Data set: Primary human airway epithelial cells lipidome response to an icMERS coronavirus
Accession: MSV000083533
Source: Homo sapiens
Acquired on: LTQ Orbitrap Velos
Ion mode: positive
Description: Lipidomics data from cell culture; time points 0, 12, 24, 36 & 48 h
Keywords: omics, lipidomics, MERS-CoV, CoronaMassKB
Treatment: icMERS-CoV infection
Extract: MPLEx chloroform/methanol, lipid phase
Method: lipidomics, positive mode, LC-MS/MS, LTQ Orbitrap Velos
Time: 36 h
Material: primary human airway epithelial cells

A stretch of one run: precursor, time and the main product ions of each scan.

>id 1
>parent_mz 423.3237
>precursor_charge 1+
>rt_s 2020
|| m/z || Rel. Int. % ||
|| 405.3545 || 100 ||
|| 382.2607 || 83 ||
|| 404.4408 || 14 ||
|| 319.2988 || 14 ||
|| 406.3989 || 13 ||
|| 377.3094 || 10 ||
|| 363.3910 || 9 ||
|| 387.3922 || 9 ||
|| 375.3920 || 8 ||
|| 365.3736 || 8 ||
|| 390.4162 || 7 ||
|| 395.3874 || 6 ||
|| 361.3535 || 6 ||
|| 349.3650 || 6 ||
|| 323.2978 || 6 ||
|| 391.4459 || 5 ||
|| 333.3266 || 5 ||
|| 367.4047 || 5 ||
|| 321.3353 || 5 ||
|| 127.0578 || 4 ||
|| 347.2745 || 4 ||
|| 325.3300 || 3 ||
|| 291.3159 || 3 ||
|| 123.1300 || 3 ||
|| 339.3574 || 3 ||
|| 335.2732 || 3 ||
|| 305.3700 || 3 ||
|| 301.3452 || 3 ||
|| 345.2313 || 2 ||
|| 113.0512 || 2 ||
|| 359.3801 || 2 ||
|| 139.0530 || 2 ||
|| 164.1367 || 2 ||
|| 193.1986 || 2 ||
|| 393.4483 || 2 ||
|| 157.1263 || 2 ||
//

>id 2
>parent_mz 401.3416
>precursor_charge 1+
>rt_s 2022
|| m/z || Rel. Int. % ||
|| 383.3538 || 100 ||
|| 365.3351 || 61 ||
|| 253.1766 || 6 ||
|| 257.2433 || 6 ||
|| 175.1053 || 6 ||
|| 271.2553 || 6 ||
|| 355.4405 || 5 ||
|| 341.3970 || 4 ||
|| 229.2434 || 4 ||
|| 219.2209 || 4 ||
|| 285.2905 || 4 ||
|| 275.2004 || 4 ||
|| 239.2726 || 3 ||
|| 199.1237 || 3 ||
|| 213.2019 || 3 ||
|| 215.1953 || 3 ||
|| 231.1845 || 3 ||
|| 217.1797 || 3 ||
|| 163.1859 || 3 ||
|| 303.3365 || 3 ||
|| 255.2455 || 3 ||
|| 205.1381 || 2 ||
|| 243.2744 || 2 ||
|| 185.1691 || 2 ||
|| 366.3139 || 2 ||
|| 203.2042 || 2 ||
|| 177.1666 || 2 ||
|| 159.1519 || 2 ||
|| 189.1348 || 2 ||
|| 233.2088 || 2 ||
|| 323.3340 || 2 ||
|| 313.3583 || 2 ||
|| 245.2726 || 2 ||
|| 247.2251 || 2 ||
|| 161.1493 || 2 ||
|| 384.3911 || 2 ||
//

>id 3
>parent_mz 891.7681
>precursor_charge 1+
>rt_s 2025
|| m/z || Rel. Int. % ||
|| 607.5243 || 100 ||
|| 873.6169 || 30 ||
|| 491.3717 || 10 ||
|| 874.6974 || 9 ||
|| 804.7242 || 8 ||
|| 533.3201 || 8 ||
|| 833.6765 || 7 ||
|| 832.5920 || 6 ||
|| 805.6561 || 5 ||
|| 707.7500 || 5 ||
|| 750.5151 || 5 ||
|| 855.6200 || 4 ||
|| 686.0837 || 4 ||
|| 771.6471 || 4 ||
|| 323.1981 || 4 ||
|| 821.2808 || 4 ||
|| 856.8212 || 4 ||
|| 613.6561 || 4 ||
|| 577.4598 || 4 ||
|| 751.8611 || 4 ||
|| 872.2413 || 3 ||
|| 848.6016 || 3 ||
|| 608.3229 || 3 ||
|| 830.8729 || 3 ||
|| 857.6221 || 3 ||
|| 706.8260 || 3 ||
|| 286.0509 || 3 ||
|| 631.6442 || 3 ||
|| 731.5066 || 3 ||
|| 660.2845 || 3 ||
|| 749.5853 || 2 ||
|| 831.6713 || 2 ||
|| 746.6228 || 2 ||
|| 851.4043 || 2 ||
|| 801.7156 || 2 ||
|| 792.3710 || 2 ||
//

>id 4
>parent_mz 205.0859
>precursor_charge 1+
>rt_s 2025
|| m/z || Rel. Int. % ||
|| 187.1285 || 100 ||
|| 148.9808 || 75 ||
|| 163.1041 || 70 ||
|| 177.1860 || 65 ||
|| 161.1339 || 39 ||
|| 199.0423 || 21 ||
|| 121.1185 || 21 ||
|| 159.1257 || 14 ||
|| 135.0988 || 12 ||
|| 147.0382 || 12 ||
|| 178.0614 || 10 ||
|| 168.9780 || 9 ||
|| 163.8242 || 8 ||
|| 74.1056 || 5 ||
|| 200.0951 || 4 ||
//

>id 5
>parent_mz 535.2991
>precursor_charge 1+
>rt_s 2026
|| m/z || Rel. Int. % ||
|| 415.2591 || 100 ||
|| 413.1734 || 97 ||
|| 207.0863 || 65 ||
|| 517.3920 || 44 ||
|| 311.1299 || 38 ||
|| 337.2608 || 16 ||
|| 233.0923 || 13 ||
|| 327.1885 || 13 ||
|| 205.0913 || 13 ||
|| 309.2209 || 11 ||
|| 193.1312 || 10 ||
|| 117.1225 || 9 ||
|| 457.3388 || 8 ||
|| 129.0637 || 8 ||
|| 297.2334 || 8 ||
|| 335.1768 || 7 ||
|| 131.0291 || 6 ||
|| 235.1360 || 6 ||
|| 219.1395 || 6 ||
|| 399.2927 || 5 ||
|| 221.1640 || 5 ||
|| 518.3449 || 5 ||
|| 516.5368 || 5 ||
|| 313.2911 || 5 ||
|| 417.3356 || 4 ||
|| 439.3062 || 4 ||
|| 414.2064 || 4 ||
|| 167.0224 || 4 ||
|| 341.2700 || 4 ||
|| 475.4391 || 4 ||
|| 499.5140 || 3 ||
|| 223.1607 || 3 ||
|| 416.1327 || 3 ||
|| 237.2025 || 3 ||
|| 477.3194 || 3 ||
|| 431.3890 || 3 ||
//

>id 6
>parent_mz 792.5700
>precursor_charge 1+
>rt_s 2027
|| m/z || Rel. Int. % ||
|| 607.6174 || 100 ||
|| 606.6207 || 21 ||
|| 605.6076 || 15 ||
|| 774.6926 || 10 ||
|| 613.2678 || 4 ||
|| 733.5928 || 3 ||
|| 756.6376 || 2 ||
|| 651.7465 || 2 ||
|| 749.6101 || 2 ||
|| 608.4903 || 2 ||
|| 775.7716 || 2 ||
|| 694.6151 || 2 ||
|| 184.1021 || 1 ||
//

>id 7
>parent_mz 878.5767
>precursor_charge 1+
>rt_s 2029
|| m/z || Rel. Int. % ||
|| 749.4559 || 100 ||
|| 693.3203 || 52 ||
|| 731.5277 || 35 ||
|| 787.6951 || 14 ||
|| 805.6365 || 12 ||
|| 860.6144 || 11 ||
|| 675.4930 || 10 ||
|| 843.7860 || 10 ||
|| 527.4745 || 10 ||
|| 637.4492 || 7 ||
|| 861.6292 || 6 ||
|| 750.2268 || 5 ||
|| 791.6899 || 5 ||
|| 594.5807 || 4 ||
|| 804.7352 || 4 ||
|| 583.5164 || 4 ||
|| 693.9539 || 3 ||
|| 843.0587 || 3 ||
|| 593.6833 || 3 ||
|| 471.4972 || 3 ||
|| 748.1785 || 3 ||
|| 581.5089 || 2 ||
|| 639.5881 || 2 ||
|| 819.7196 || 2 ||
|| 636.6860 || 2 ||
|| 844.7258 || 2 ||
|| 818.6212 || 1 ||
|| 563.5653 || 1 ||
|| 759.6908 || 1 ||
|| 737.6787 || 1 ||
|| 839.5645 || 1 ||
|| 746.9867 || 1 ||
|| 803.6598 || 1 ||
|| 695.7401 || 1 ||
|| 806.7833 || 1 ||
|| 820.6401 || 1 ||
//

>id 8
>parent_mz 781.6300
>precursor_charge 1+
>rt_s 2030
|| m/z || Rel. Int. % ||
|| 722.6194 || 100 ||
|| 723.6211 || 96 ||
|| 763.6395 || 49 ||
|| 745.6185 || 24 ||
|| 715.6132 || 22 ||
|| 599.6436 || 21 ||
|| 764.6914 || 16 ||
|| 598.5673 || 15 ||
|| 733.6484 || 14 ||
|| 689.4988 || 11 ||
|| 772.8499 || 10 ||
|| 391.3267 || 10 ||
|| 721.7368 || 9 ||
|| 497.3598 || 8 ||
|| 683.7704 || 7 ||
|| 734.6654 || 7 ||
|| 746.5450 || 6 ||
|| 716.6112 || 6 ||
|| 298.8676 || 5 ||
|| 546.3853 || 5 ||
|| 184.1266 || 5 ||
|| 738.7618 || 5 ||
|| 173.1097 || 4 ||
|| 639.4497 || 4 ||
|| 580.4417 || 4 ||
|| 390.4066 || 4 ||
|| 231.2305 || 4 ||
|| 269.8585 || 4 ||
|| 407.0772 || 4 ||
|| 467.3776 || 4 ||
|| 749.7354 || 4 ||
|| 386.4203 || 4 ||
|| 744.1052 || 4 ||
|| 415.4301 || 4 ||
|| 174.2175 || 4 ||
|| 705.6237 || 3 ||
//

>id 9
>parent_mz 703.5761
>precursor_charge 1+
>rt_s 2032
|| m/z || Rel. Int. % ||
|| 184.0538 || 100 ||
|| 685.6716 || 37 ||
|| 703.5711 || 15 ||
|| 364.2654 || 7 ||
|| 686.5563 || 5 ||
|| 365.3396 || 5 ||
|| 605.5569 || 3 ||
|| 684.8078 || 3 ||
|| 184.8216 || 3 ||
|| 419.2823 || 3 ||
|| 629.6615 || 2 ||
|| 340.3015 || 2 ||
|| 391.3736 || 2 ||
|| 668.5880 || 2 ||
|| 345.3006 || 2 ||
|| 643.6664 || 2 ||
|| 667.5635 || 2 ||
|| 645.4838 || 2 ||
|| 339.3633 || 2 ||
|| 437.3452 || 2 ||
|| 390.3395 || 1 ||
|| 503.3234 || 1 ||
|| 341.3629 || 1 ||
|| 420.2602 || 1 ||
|| 695.1221 || 1 ||
//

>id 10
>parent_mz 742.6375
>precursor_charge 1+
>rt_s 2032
|| m/z || Rel. Int. % ||
|| 184.0735 || 100 ||
|| 478.2318 || 17 ||
|| 477.2276 || 12 ||
|| 311.2942 || 9 ||
|| 117.0702 || 6 ||
|| 157.0668 || 5 ||
|| 460.2236 || 5 ||
|| 95.0851 || 5 ||
|| 109.1020 || 5 ||
|| 459.2230 || 5 ||
|| 125.0011 || 5 ||
|| 146.9820 || 5 ||
|| 91.0548 || 4 ||
|| 192.9576 || 4 ||
|| 136.9306 || 3 ||
|| 137.8835 || 3 ||
|| 101.0400 || 3 ||
|| 120.9597 || 3 ||
|| 529.4401 || 3 ||
|| 644.5299 || 3 ||
|| 595.9257 || 3 ||
|| 173.8168 || 3 ||
|| 356.9079 || 3 ||
|| 135.1271 || 2 ||
|| 102.9458 || 2 ||
|| 432.7712 || 2 ||
|| 183.0517 || 2 ||
//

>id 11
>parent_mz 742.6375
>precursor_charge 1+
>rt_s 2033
|| m/z || Rel. Int. % ||
|| 707.7092 || 100 ||
|| 725.6202 || 17 ||
|| 601.5845 || 11 ||
|| 441.4590 || 10 ||
|| 724.5963 || 9 ||
|| 683.5726 || 8 ||
|| 459.3618 || 5 ||
|| 644.6412 || 5 ||
|| 460.3116 || 4 ||
|| 607.7038 || 4 ||
|| 458.3528 || 3 ||
|| 457.3066 || 3 ||
|| 682.5331 || 2 ||
|| 684.4609 || 2 ||
|| 184.0474 || 2 ||
|| 706.6997 || 2 ||
|| 708.5138 || 2 ||
|| 622.5309 || 1 ||
|| 385.4077 || 1 ||
|| 733.3562 || 1 ||
//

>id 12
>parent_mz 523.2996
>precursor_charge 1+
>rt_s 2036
|| m/z || Rel. Int. % ||
|| 401.2589 || 100 ||
|| 325.2268 || 46 ||
|| 117.0932 || 12 ||
|| 221.1397 || 12 ||
|| 309.2342 || 8 ||
|| 193.1274 || 7 ||
|| 505.3333 || 5 ||
|| 445.4311 || 3 ||
|| 297.3161 || 3 ||
|| 325.9761 || 2 ||
|| 402.0745 || 2 ||
|| 311.3379 || 2 ||
|| 323.2208 || 1 ||
|| 247.1989 || 1 ||
|| 195.2049 || 1 ||
|| 233.1911 || 1 ||
|| 115.0053 || 1 ||
//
